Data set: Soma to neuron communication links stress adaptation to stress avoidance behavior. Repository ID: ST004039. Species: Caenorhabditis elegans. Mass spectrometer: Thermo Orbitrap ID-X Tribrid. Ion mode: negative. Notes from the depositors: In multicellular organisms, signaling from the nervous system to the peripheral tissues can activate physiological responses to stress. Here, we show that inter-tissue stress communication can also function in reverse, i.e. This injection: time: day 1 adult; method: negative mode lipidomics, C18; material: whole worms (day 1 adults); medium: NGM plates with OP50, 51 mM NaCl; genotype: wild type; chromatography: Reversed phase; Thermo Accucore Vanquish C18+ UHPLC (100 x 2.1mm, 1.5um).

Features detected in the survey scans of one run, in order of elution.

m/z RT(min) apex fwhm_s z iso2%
311.1134 4.51 5.8e4 32 - -
591.3386 4.51 5.5e4 29 - -
367.2275 4.53 3.2e5 9 1 -
490.3297 4.53 2.1e5 6 - -
293.0702 4.53 1.4e5 8 - -
441.2853 4.53 6.0e4 47 - -
591.3020 4.53 5.5e4 23 - -
886.5439 4.53 5.4e4 8 - -
465.1981 4.56 1.8e5 6 - -
447.1870 4.56 7.7e4 61 - -
483.3322 4.56 7.3e4 30 - -
389.1447 4.56 6.5e4 30 - -
455.2282 4.56 6.5e4 18 - -
943.5733 4.56 6.0e4 36 - -
274.1012 4.56 5.6e4 17 - -
742.4654 4.56 5.3e4 11 - -
548.3330 4.58 3.3e5 6 - -
496.2130 4.58 1.8e5 6 - -
267.2189 4.58 1.6e5 6 - -
441.3218 4.58 1.5e5 18 - -
327.2904 4.58 1.5e5 12 - -
497.4209 4.58 1.4e5 46 - -
523.4727 4.58 1.4e5 11 - -
842.5180 4.58 1.3e5 15 - -
868.5332 4.58 1.2e5 18 - -
473.2743 4.58 1.0e5 24 - -
786.4917 4.58 9.7e4 43 - -
876.5608 4.58 8.7e4 12 1 -
369.1552 4.58 7.4e4 64 - -
799.4952 4.58 7.1e4 23 - -
310.2022 4.58 7.0e4 53 - -
443.3011 4.58 5.8e4 43 - -
315.2176 4.58 5.8e4 67 - -
441.2126 4.58 5.6e4 35 - -
501.2336 4.58 5.5e4 29 - -
644.1568 4.58 5.4e4 21 - -
535.4729 4.61 4.6e5 6 - -
619.4727 4.61 3.2e5 6 - -
431.2387 4.61 2.6e5 8 - -
447.3145 4.61 1.0e5 6 - -
443.1926 4.61 9.5e4 18 - -
399.1656 4.61 9.0e4 21 - -
515.2858 4.61 8.7e4 55 - -
418.2160 4.61 7.3e4 53 - -
383.1708 4.61 7.2e4 14 - -
525.2191 4.61 6.8e4 12 - -
353.1602 4.61 6.6e4 29 - -
301.0928 4.61 6.3e4 30 - -
545.2598 4.61 6.3e4 24 - -
559.3120 4.61 5.9e4 24 - -
465.3946 4.61 5.7e4 20 - -
358.1950 4.61 5.6e4 15 - -
403.3061 4.63 3.8e5 8 1 -
912.5594 4.63 1.4e5 52 - -
419.1796 4.63 1.1e5 6 - -
622.4084 4.63 1.1e5 6 - -
367.3214 4.63 9.6e4 11 - -
800.5073 4.63 9.4e4 12 - -
604.3623 4.63 8.8e4 15 - -
454.3980 4.63 7.2e4 26 - -
815.4903 4.63 6.9e4 59 - -
327.1082 4.63 5.4e4 11 - -
404.2004 4.63 5.2e4 29 - -
928.5546 4.66 2.6e5 17 1 -
577.2329 4.66 2.1e5 9 1 -
643.1555 4.66 1.3e5 15 - -
313.0784 4.68 3.2e5 9 - -
943.3732 4.68 2.8e5 8 1 -
515.1262 4.68 1.6e5 8 - -
297.0470 4.68 9.3e4 8 - -
541.3671 4.71 1.7e5 6 - -
910.5440 4.71 1.2e5 8 - -
590.3825 4.71 1.1e5 11 - -
832.5336 4.73 6.1e4 11 - -
453.3946 4.76 1.9e5 50 - -
435.1511 4.76 1.6e5 23 - -
331.2641 4.76 1.4e5 8 - -
369.3370 4.76 1.1e5 9 - -
876.5379 4.76 1.0e5 14 - -
742.4433 4.76 9.3e4 6 - -
513.4157 4.78 1.6e5 9 - -
503.2137 4.78 1.5e5 11 - -
900.5379 4.78 1.5e5 35 - -
417.3007 4.78 1.1e5 6 - -
856.5334 4.81 3.3e5 11 1 -
840.5387 4.81 6.9e4 12 - -
838.5229 4.81 6.0e4 17 - -
423.3840 4.84 4.7e5 52 1 -
916.5325 4.84 3.5e5 8 1 -
496.1738 4.84 2.0e5 17 - -
255.2503 4.84 1.4e5 6 - -
493.2651 4.84 1.4e5 15 - -
417.1764 4.84 1.3e5 26 - -
497.1689 4.84 1.2e5 15 - -
359.1344 4.84 1.2e5 18 - -
628.3976 4.84 1.2e5 8 - -
581.1912 4.84 1.1e5 11 - -
531.2809 4.84 1.0e5 30 - -
774.4918 4.84 1.0e5 32 - -
432.1925 4.84 9.9e4 8 - -
811.4955 4.84 8.5e4 12 - -
451.2181 4.84 8.2e4 58 - -
349.1865 4.84 8.0e4 21 - -
521.2599 4.84 7.4e4 37 - -
497.3480 4.84 7.2e4 12 - -
545.2966 4.84 6.3e4 12 - -
434.2112 4.84 5.7e4 17 - -
317.1604 4.86 4.9e5 350 1 -
287.1135 4.86 3.4e5 236 - -
419.2387 4.86 2.9e5 9 - -
407.1920 4.86 2.3e5 14 - -
419.2284 4.86 2.3e5 94 - -
403.1970 4.86 2.2e5 731 - -
431.1927 4.86 1.9e5 17 - -
484.2131 4.86 1.9e5 6 - -
321.1553 4.86 1.9e5 17 - -
449.2390 4.86 1.9e5 6 - -
401.2177 4.86 1.8e5 58 - -
814.4871 4.86 1.5e5 40 - -
471.2232 4.86 9.6e4 29 - -
393.1763 4.86 8.4e4 11 - -
429.1763 4.86 7.7e4 53 - -
519.3174 4.86 7.6e4 18 - -
397.2591 4.86 7.5e4 11 - -
507.2809 4.86 7.0e4 12 - -
427.3423 4.86 6.9e4 21 - -
255.2458 4.89 4.2e5 6 - -
389.1813 4.89 3.5e5 353 - -
331.1761 4.89 2.5e5 103 - -
433.1127 4.89 2.3e5 6 - -
347.1708 4.89 2.1e5 81 - -
275.1136 4.89 2.1e5 70 - -
315.1811 4.89 1.9e5 32 - -
812.5072 4.89 1.8e5 20 1 -
285.0979 4.89 1.7e5 14 - -
828.5022 4.89 1.5e5 38 - -
830.5178 4.89 1.4e5 14 - -
816.5019 4.89 1.2e5 14 - -
413.2195 4.89 1.2e5 15 - -
395.1920 4.89 1.2e5 26 - -
261.1341 4.89 1.2e5 17 - -
315.1086 4.89 1.1e5 21 - -
421.2441 4.89 1.0e5 18 - -
846.5118 4.89 8.8e4 17 - -
531.2444 4.89 8.6e4 24 - -
509.2599 4.89 8.4e4 17 - -
545.2599 4.89 8.1e4 15 - -
453.2336 4.89 7.8e4 18 - -
295.1187 4.89 7.5e4 88 - -
334.1587 4.89 7.4e4 67 - -
341.1236 4.89 7.4e4 15 - -
551.3072 4.89 7.3e4 35 - -
561.2913 4.89 7.0e4 21 - -
459.2960 4.89 6.9e4 18 - -
305.1240 4.89 6.7e4 82 - -
258.1427 4.89 6.4e4 21 - -
795.5001 4.89 6.2e4 30 - -
430.2158 4.89 6.1e4 11 - -
845.5001 4.89 5.1e4 14 - -
537.4888 4.91 4.5e5 6 - -
345.1551 4.91 3.5e5 157 1 -
341.1602 4.91 2.0e5 32 - -
810.4917 4.91 1.9e5 26 - -
259.0821 4.91 1.7e5 50 - -
503.2858 4.91 1.5e5 15 - -
797.4389 4.91 1.4e5 14 - -
571.3847 4.91 1.3e5 11 - -
505.2652 4.91 1.1e5 24 - -
349.1501 4.91 1.1e5 24 - -
374.1897 4.91 1.1e5 24 - -
272.1221 4.91 1.0e5 24 - -
332.1432 4.91 8.9e4 18 - -
505.2289 4.91 8.5e4 17 - -
271.2277 4.91 8.4e4 158 - -
485.2390 4.91 8.0e4 41 - -
274.1376 4.91 7.8e4 440 - -
531.3173 4.91 7.7e4 35 - -
355.2487 4.91 7.4e4 17 - -
403.2699 4.91 6.9e4 44 - -
481.2288 4.91 6.8e4 30 - -
397.2230 4.91 6.5e4 12 - -
891.5784 4.91 6.0e4 11 - -
499.3271 4.91 5.8e4 29 - -
527.3587 4.91 5.7e4 20 - -
311.1134 4.91 5.6e4 9 - -
417.2127 4.94 2.9e5 769 - -
577.2329 4.94 2.5e5 11 - -
415.2335 4.94 2.2e5 9 - -
291.1449 4.94 1.6e5 49 - -
288.2923 4.94 1.2e5 8 - -
369.1915 4.94 9.1e4 18 - -
335.1710 4.94 8.9e4 15 - -
437.3997 4.94 8.8e4 26 - -
463.2543 4.94 8.6e4 15 - -
854.5173 4.94 8.3e4 15 - -
301.0929 4.94 8.2e4 27 - -
547.3121 4.94 6.9e4 116 - -
431.2649 4.94 6.9e4 18 - -
448.2269 4.94 5.1e4 43 - -
585.4861 4.96 3.9e5 6 - -
445.2544 4.96 3.4e5 9 1 26
920.5647 4.96 2.8e5 17 - -
510.2288 4.96 2.3e5 6 - -
489.3430 4.96 2.2e5 12 - -
379.1969 4.96 1.9e5 15 - -
491.3586 4.96 1.8e5 8 - -
359.2072 4.96 1.6e5 70 - -
329.1241 4.96 1.5e5 34 - -
377.2362 4.96 1.4e5 8 - -
277.1293 4.96 1.4e5 21 - -
463.2183 4.96 1.3e5 90 - -
457.2093 4.96 1.3e5 14 - -
333.1917 4.96 1.3e5 58 - -
503.2495 4.96 1.3e5 26 - -
369.2642 4.96 1.0e5 23 - -
325.1293 4.96 9.6e4 17 - -
762.4920 4.96 9.2e4 23 1 -
402.2211 4.96 8.3e4 9 - -
489.3580 4.96 8.2e4 12 - -
439.2370 4.96 7.9e4 11 - -
844.5336 4.96 7.8e4 29 - -
274.1011 4.96 7.6e4 15 - -
360.1741 4.96 7.0e4 24 - -
473.2023 4.96 6.8e4 102 - -
446.2478 4.96 6.0e4 14 - -
551.2708 4.96 5.9e4 62 - -
832.5335 4.96 5.4e4 41 - -
331.1397 4.99 4.4e5 342 - -
461.3300 4.99 1.9e5 8 - -
399.3114 4.99 1.6e5 15 - -
281.2678 4.99 1.3e5 8 - -
253.1081 4.99 1.2e5 350 - -
798.4920 4.99 1.2e5 20 - -
753.4492 4.99 1.0e5 46 - -
493.4260 4.99 8.6e4 38 - -
535.3122 4.99 7.1e4 52 - -
455.3373 4.99 5.7e4 18 - -
651.5564 5.01 2.1e5 6 - -
788.5075 5.04 1.8e5 15 1 -
858.5489 5.04 1.8e5 12 1 -
509.1702 5.04 5.8e4 6 - -
454.3981 5.04 5.7e4 9 - -
439.3790 5.04 5.2e4 29 - -
878.5540 5.06 1.9e5 20 1 -
921.5678 5.06 1.2e5 24 - -
892.5332 5.06 9.5e4 11 - -
846.5490 5.06 6.2e4 34 - -
341.3057 5.09 2.1e5 9 1 -
796.4760 5.09 6.9e4 21 - -
255.2417 5.09 5.6e4 15 - -
872.5649 5.12 1.9e5 27 1 -
480.3457 5.14 4.5e5 8 1 -
381.2068 5.14 1.3e5 17 - -
930.5706 5.14 6.4e4 12 - -
746.4969 5.14 6.0e4 14 - -
882.5491 5.17 4.5e5 8 1 -
834.5497 5.17 1.2e5 15 1 -
866.5538 5.17 7.7e4 11 - -
864.5389 5.17 6.9e4 8 - -
446.3484 5.19 1.4e5 6 - -
697.3593 5.19 1.1e5 9 - -
768.4816 5.19 6.3e4 24 - -
876.5389 5.19 5.7e4 12 - -
926.5747 5.19 5.5e4 18 - -
389.2670 5.22 2.7e5 8 - -
942.5698 5.22 1.3e5 21 1 -
772.5130 5.22 1.3e5 9 - -
501.2340 5.22 8.0e4 18 - -
325.2747 5.24 2.7e5 8 - -
918.5489 5.24 2.0e5 9 1 -
902.5537 5.24 1.1e5 32 1 -
519.2448 5.24 1.1e5 14 - -
813.5106 5.24 5.2e4 44 - -
527.4314 5.27 1.4e5 6 - -
744.4816 5.27 1.1e5 14 1 -
854.5542 5.27 7.0e4 40 - -
367.0886 5.27 6.8e4 17 - -
922.5789 5.27 6.8e4 26 - -
786.4922 5.27 5.9e4 14 - -
297.2797 5.29 2.1e5 49 1 -
559.4579 5.29 1.6e5 8 - -
842.5168 5.29 7.6e4 12 1 -
481.2288 5.29 6.4e4 43 - -
433.2545 5.32 1.0e5 8 - -
446.2095 5.32 7.3e4 12 - -
323.1499 5.32 5.8e4 11 - -
627.5567 5.34 4.8e5 6 1 -
776.5075 5.34 1.0e5 24 - -
771.5005 5.34 8.2e4 14 - -
780.4818 5.34 7.4e4 9 - -
393.2774 5.37 3.1e5 6 - -
403.3063 5.37 1.9e5 6 - -
479.3374 5.37 1.4e5 6 - -
613.5411 5.37 1.4e5 8 - -
882.5267 5.37 7.8e4 6 - -
756.4822 5.37 6.7e4 27 - -
395.2741 5.37 6.6e4 6 - -
826.5229 5.37 6.5e4 15 - -
829.5060 5.37 6.4e4 29 - -
471.2961 5.37 5.3e4 33 - -
732.4822 5.39 8.1e4 11 - -
443.3376 5.42 1.3e5 9 - -
885.5682 5.42 7.7e4 11 - -
509.1702 5.44 2.3e5 11 - -
870.5493 5.44 1.2e5 23 1 -
551.4680 5.47 6.4e4 46 - -
880.5701 5.50 1.9e5 12 1 -
760.5131 5.50 7.6e4 24 - -
400.3430 5.50 6.7e4 6 - -
351.2514 5.52 4.0e5 8 1 -
770.4970 5.52 1.9e5 9 - -
844.5128 5.52 1.8e5 9 1 -
333.2798 5.52 1.6e5 8 - -
376.1691 5.52 5.1e4 70 - -
387.3113 5.55 1.1e5 8 - -
425.3058 5.55 1.0e5 11 - -
390.3123 5.55 6.6e4 52 - -
860.5648 5.57 3.3e5 9 1 -
309.2798 5.57 1.1e5 11 - -
813.4705 5.60 4.1e5 6 1 -
377.2670 5.60 2.9e5 8 1 -
751.4785 5.60 6.7e4 11 1 -
258.1062 5.60 5.4e4 59 - -
313.0784 5.62 1.2e5 11 - -
856.5338 5.65 2.6e5 9 1 -
894.5495 5.65 2.2e5 9 1 -
369.3007 5.67 2.1e5 47 1 -
577.2329 5.67 2.1e5 9 1 -
768.4813 5.67 1.7e5 8 1 -
510.1711 5.67 8.2e4 18 - -
437.3250 5.67 5.4e4 8 - -
732.4821 5.67 5.2e4 8 - -
920.5645 5.70 6.7e4 8 1 -
395.3528 5.72 4.0e5 8 1 -
794.4970 5.75 3.5e5 9 1 -
898.5801 5.77 2.1e5 14 1 -
397.3683 5.77 1.4e5 8 - -
778.5019 5.77 1.2e5 6 - -
776.4866 5.77 1.2e5 8 - -
283.2765 5.77 1.1e5 9 - -
866.5539 5.77 9.9e4 15 - -
816.5390 5.77 7.0e4 55 - -
840.5386 5.77 6.7e4 30 - -
485.3114 5.77 5.4e4 27 - -
473.2747 5.80 6.9e4 59 - -
455.2646 5.80 6.2e4 37 - -
591.5355 5.83 5.3e5 6 1 -
459.2701 5.83 2.2e5 6 - -
579.5356 5.83 2.0e5 6 1 -
475.3455 5.83 1.7e5 8 - -
413.3268 5.83 1.2e5 11 - -
391.2517 5.83 8.3e4 6 - -
524.2443 5.83 8.0e4 6 - -
758.4970 5.85 2.1e5 9 1 -
884.5644 5.85 1.3e5 20 - -
471.2235 5.85 9.5e4 41 - -
820.5123 5.85 7.8e4 15 - -
810.4921 5.85 7.5e4 14 - -
455.3375 5.85 5.9e4 40 - -
429.1763 5.85 5.9e4 68 - -
323.1498 5.85 5.7e4 27 - -
541.4469 5.88 2.9e5 8 - -
882.5265 5.88 1.5e5 11 1 -
569.1912 5.88 1.3e5 18 1 -
928.5543 5.88 6.5e4 15 - -
273.1707 5.88 6.2e4 62 - -
862.5766 5.88 6.0e4 24 - -
848.5645 5.90 6.4e4 12 - -
423.3839 5.93 6.1e4 20 - -
857.5730 5.93 5.9e4 9 - -
555.4265 5.93 5.8e4 14 - -
874.5801 5.95 4.1e5 11 1 13
539.4679 5.95 7.1e4 35 - -
904.5686 5.95 5.8e4 18 - -
315.2175 5.95 5.2e4 52 - -
952.5300 5.98 1.6e5 9 1 -
311.2955 5.98 9.3e4 55 - -
429.3945 6.00 1.1e5 6 - -
507.2445 6.00 1.0e5 15 - -
920.5645 6.00 9.5e4 8 - -
311.1135 6.00 6.7e4 23 - -
353.1600 6.00 5.8e4 15 - -
277.1808 6.00 5.4e4 67 - -
559.3487 6.00 5.3e4 17 - -
487.4364 6.03 1.9e5 8 - -
557.2399 6.03 9.9e4 8 - -
346.2595 6.03 8.2e4 18 - -
305.1240 6.03 7.7e4 37 - -
253.1808 6.03 5.5e4 17 - -
525.2502 6.05 4.0e5 8 1 -
427.2144 6.05 2.9e5 8 - -
727.5182 6.05 2.8e5 9 1 -
359.1519 6.05 2.3e5 9 - -
479.2233 6.05 2.0e5 8 - -
506.2430 6.05 1.6e5 8 - -
887.5005 6.05 1.5e5 6 1 -
589.3051 6.05 1.2e5 9 - -
565.2848 6.05 1.2e5 11 - -
489.2520 6.05 1.0e5 8 - -
603.3211 6.05 9.3e4 8 - -
